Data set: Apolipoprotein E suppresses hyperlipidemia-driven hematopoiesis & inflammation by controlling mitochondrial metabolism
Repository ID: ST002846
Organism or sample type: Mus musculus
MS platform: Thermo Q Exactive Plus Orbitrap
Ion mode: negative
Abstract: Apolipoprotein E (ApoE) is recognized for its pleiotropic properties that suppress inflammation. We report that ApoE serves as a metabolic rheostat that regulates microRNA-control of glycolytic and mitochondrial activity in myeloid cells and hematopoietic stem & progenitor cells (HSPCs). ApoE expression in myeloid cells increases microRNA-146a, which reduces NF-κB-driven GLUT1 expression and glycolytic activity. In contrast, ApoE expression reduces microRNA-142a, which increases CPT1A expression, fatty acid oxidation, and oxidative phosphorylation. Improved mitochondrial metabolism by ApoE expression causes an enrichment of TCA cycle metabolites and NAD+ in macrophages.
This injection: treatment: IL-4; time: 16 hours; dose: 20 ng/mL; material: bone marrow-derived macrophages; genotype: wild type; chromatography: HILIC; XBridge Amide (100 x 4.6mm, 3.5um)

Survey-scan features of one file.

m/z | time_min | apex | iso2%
406.8286 | 8.43 | 8.6e5 | -
646.8794 | 8.43 | 7.9e5 | -
159.9655 | 8.43 | 6.9e5 | -
157.1955 | 8.43 | 6.6e5 | -
624.8332 | 8.43 | 6.4e5 | -
430.8734 | 8.43 | 5.9e5 | -
598.7887 | 8.43 | 5.5e5 | -
338.9300 | 8.43 | 4.6e5 | -
156.9998 | 8.43 | 4.4e5 | -
108.9052 | 8.43 | 4.2e5 | -
109.0202 | 8.43 | 4.1e5 | -
108.7835 | 8.43 | 4.1e5 | -
698.7668 | 8.43 | 4.0e5 | -
156.9188 | 8.43 | 4.0e5 | -
720.8135 | 8.43 | 3.9e5 | -
722.8111 | 8.43 | 3.5e5 | -
574.7445 | 8.43 | 3.3e5 | -
234.9189 | 8.43 | 3.3e5 | -
110.7773 | 8.43 | 3.0e5 | -
108.9073 | 8.43 | 2.8e5 | -
744.8570 | 8.43 | 2.8e5 | -
672.7230 | 8.43 | 2.2e5 | -
626.8310 | 8.43 | 2.0e5 | -
384.7818 | 8.43 | 1.8e5 | -
363.9118 | 8.43 | 1.7e5 | -
108.8894 | 8.43 | 1.6e5 | -
390.8155 | 8.43 | 1.6e5 | -
73.9329 | 8.43 | 1.5e5 | -
700.7646 | 8.43 | 1.4e5 | -
110.8856 | 8.43 | 1.3e5 | -
425.9097 | 8.43 | 1.3e5 | -
121.0316 | 8.43 | 1.3e5 | -
262.9317 | 8.43 | 8.5e4 | -
134.9018 | 8.43 | 7.6e4 | -
332.8962 | 8.46 | 7.1e5 | -
550.8968 | 8.46 | 6.9e5 | -
108.8982 | 8.46 | 6.2e5 | -
648.8778 | 8.46 | 3.7e5 | -
385.9592 | 8.46 | 3.6e5 | -
148.9417 | 8.46 | 3.4e5 | -
108.9444 | 8.46 | 3.4e5 | -
287.9817 | 8.46 | 3.0e5 | -
133.0042 | 8.46 | 2.7e5 | -
327.9324 | 8.46 | 2.7e5 | -
226.0127 | 8.46 | 2.5e5 | -
382.9558 | 8.46 | 2.4e5 | -
602.7837 | 8.46 | 2.4e5 | -
132.9884 | 8.46 | 2.4e5 | -
160.9415 | 8.46 | 2.3e5 | -
796.7453 | 8.46 | 2.2e5 | -
820.7896 | 8.46 | 2.1e5 | -
387.9566 | 8.46 | 2.0e5 | -
110.9314 | 8.46 | 1.7e5 | -
256.2368 | 8.46 | 1.6e5 | -
794.7467 | 8.46 | 1.5e5 | -
68.0142 | 8.46 | 1.2e5 | -
134.9861 | 8.46 | 9.0e4 | -
156.9846 | 8.49 | 1.3e6 | -
156.9965 | 8.49 | 9.6e5 | -
156.9126 | 8.49 | 9.1e5 | -
312.0264 | 8.49 | 6.3e5 | -
255.9966 | 8.49 | 5.3e5 | -
410.0038 | 8.49 | 4.7e5 | -
157.0437 | 8.49 | 4.2e5 | -
376.0217 | 8.49 | 3.9e5 | -
156.9165 | 8.49 | 3.7e5 | -
337.0549 | 8.49 | 3.2e5 | -
351.9771 | 8.49 | 3.1e5 | -
507.9805 | 8.49 | 3.1e5 | -
171.1029 | 8.49 | 3.0e5 | -
172.9861 | 8.49 | 2.8e5 | -
112.9225 | 8.49 | 2.8e5 | -
188.0052 | 8.49 | 2.5e5 | -
277.0334 | 8.49 | 2.3e5 | -
217.0034 | 8.49 | 2.3e5 | -
228.0645 | 8.49 | 2.2e5 | -
284.9792 | 8.49 | 2.2e5 | -
157.0044 | 8.49 | 1.8e5 | -
313.0102 | 8.49 | 1.7e5 | -
353.9742 | 8.49 | 1.4e5 | -
386.8599 | 8.52 | 1.1e6 | -
388.8573 | 8.52 | 8.3e5 | -
115.0401 | 8.52 | 6.4e5 | -
296.1356 | 8.52 | 4.8e5 | -
158.9103 | 8.52 | 4.4e5 | -
164.0720 | 8.52 | 3.2e5 | -
173.1184 | 8.52 | 3.2e5 | -
201.0256 | 8.52 | 1.7e5 | -
124.0406 | 8.52 | 1.2e5 | -
216.9469 | 8.54 | 9.7e5 | -
238.0255 | 8.54 | 6.9e5 | -
262.0699 | 8.54 | 6.8e5 | -
157.0871 | 8.54 | 1.5e5 | -
544.9592 | 8.57 | 1.3e6 | -
102.9568 | 8.57 | 1.3e6 | -
626.9660 | 8.57 | 9.2e5 | -
143.9918 | 8.57 | 8.7e5 | -
318.8873 | 8.57 | 8.7e5 | -
176.0276 | 8.57 | 8.4e5 | -
290.8486 | 8.57 | 8.3e5 | -
104.9539 | 8.57 | 5.7e5 | -
121.9441 | 8.57 | 5.4e5 | -
236.8841 | 8.57 | 5.3e5 | -
374.8493 | 8.57 | 5.1e5 | -
132.9676 | 8.57 | 4.5e5 | -
261.0594 | 8.57 | 4.4e5 | -
420.0403 | 8.57 | 4.3e5 | -
228.9863 | 8.57 | 4.1e5 | -
256.0334 | 8.57 | 3.7e5 | -
178.9255 | 8.57 | 3.2e5 | -
184.9602 | 8.57 | 3.2e5 | -
340.0345 | 8.57 | 1.8e5 | -
116.0751 | 8.57 | 1.6e5 | -
85.0299 | 8.57 | 1.5e5 | -
209.0046 | 8.60 | 1.2e6 | -
280.0782 | 8.60 | 1.2e6 | -
362.0815 | 8.60 | 1.0e6 | -
342.9318 | 8.60 | 1.0e6 | -
253.0310 | 8.60 | 1.0e6 | -
141.0084 | 8.60 | 1.0e6 | -
560.9042 | 8.60 | 9.6e5 | -
748.9598 | 8.60 | 9.3e5 | -
266.9630 | 8.60 | 8.5e5 | -
562.9012 | 8.60 | 7.8e5 | -
348.9668 | 8.60 | 7.8e5 | -
430.9700 | 8.60 | 7.5e5 | -
444.0849 | 8.60 | 7.4e5 | -
260.9286 | 8.60 | 7.2e5 | -
424.9350 | 8.60 | 7.0e5 | -
141.0079 | 8.60 | 6.0e5 | -
512.9727 | 8.60 | 5.8e5 | -
750.9580 | 8.60 | 5.5e5 | -
116.9762 | 8.60 | 5.3e5 | -
392.9928 | 8.60 | 4.9e5 | -
526.0877 | 8.60 | 4.7e5 | -
310.9898 | 8.60 | 4.4e5 | -
116.9668 | 8.60 | 3.6e5 | -
690.0980 | 8.60 | 3.4e5 | -
830.9625 | 8.60 | 3.4e5 | -
118.9652 | 8.60 | 3.3e5 | -
169.0122 | 8.60 | 3.1e5 | -
502.0429 | 8.60 | 2.9e5 | -
761.9805 | 8.60 | 2.8e5 | -
116.9582 | 8.60 | 2.6e5 | -
120.9739 | 8.60 | 2.3e5 | -
284.2679 | 8.60 | 1.7e5 | -
855.0083 | 8.63 | 1.3e6 | 28
335.0343 | 8.63 | 9.8e5 | -
116.9682 | 8.63 | 9.1e5 | -
417.0375 | 8.63 | 6.7e5 | -
619.0234 | 8.63 | 6.7e5 | -
117.1043 | 8.63 | 5.3e5 | -
499.0404 | 8.63 | 5.2e5 | -
785.5269 | 8.63 | 4.7e5 | -
141.8001 | 8.63 | 4.7e5 | -
116.8403 | 8.63 | 4.6e5 | -
212.0907 | 8.63 | 4.4e5 | -
594.9762 | 8.63 | 3.4e5 | -
67.6685 | 8.63 | 2.5e5 | -
350.9643 | 8.63 | 1.8e5 | -
826.0262 | 8.65 | 1.1e6 | -
537.0168 | 8.65 | 9.6e5 | -
662.0180 | 8.65 | 7.2e5 | -
141.0053 | 8.65 | 5.2e5 | -
826.5277 | 8.65 | 5.1e5 | -
815.0037 | 8.65 | 4.0e5 | -
701.0276 | 8.65 | 3.8e5 | -
581.0450 | 8.65 | 3.5e5 | -
588.9428 | 8.65 | 2.7e5 | -
116.9873 | 8.65 | 2.1e5 | -
663.0486 | 8.65 | 2.0e5 | -
121.0316 | 8.65 | 1.7e5 | -
703.0208 | 8.68 | 8.6e5 | -
867.0310 | 8.68 | 7.1e5 | -
744.5239 | 8.68 | 5.0e5 | -
814.0032 | 8.68 | 4.2e5 | -
732.0002 | 8.68 | 3.5e5 | -
621.0169 | 8.68 | 2.4e5 | -
390.0018 | 8.68 | 2.2e5 | -
305.0843 | 8.68 | 1.9e5 | -
160.9077 | 8.68 | 1.5e5 | -
141.0335 | 8.71 | 6.4e5 | -
140.2419 | 8.71 | 2.5e5 | -
403.0223 | 8.71 | 2.4e5 | -
70.4512 | 8.71 | 1.0e5 | -
157.0119 | 8.73 | 9.8e5 | -
662.5194 | 8.73 | 3.7e5 | -
321.0185 | 8.73 | 2.4e5 | -
239.0150 | 8.73 | 2.0e5 | -
124.0021 | 8.76 | 9.4e5 | -
79.9575 | 8.79 | 5.6e5 | -
704.0208 | 8.79 | 4.2e5 | -
347.9697 | 8.79 | 3.2e5 | -
427.9764 | 8.82 | 7.9e5 | -
509.9787 | 8.82 | 7.9e5 | -
591.9830 | 8.82 | 7.8e5 | -
673.9903 | 8.82 | 5.0e5 | -
123.9565 | 8.82 | 3.9e5 | -
82.0035 | 8.82 | 3.9e5 | -
870.5478 | 8.82 | 3.6e5 | -
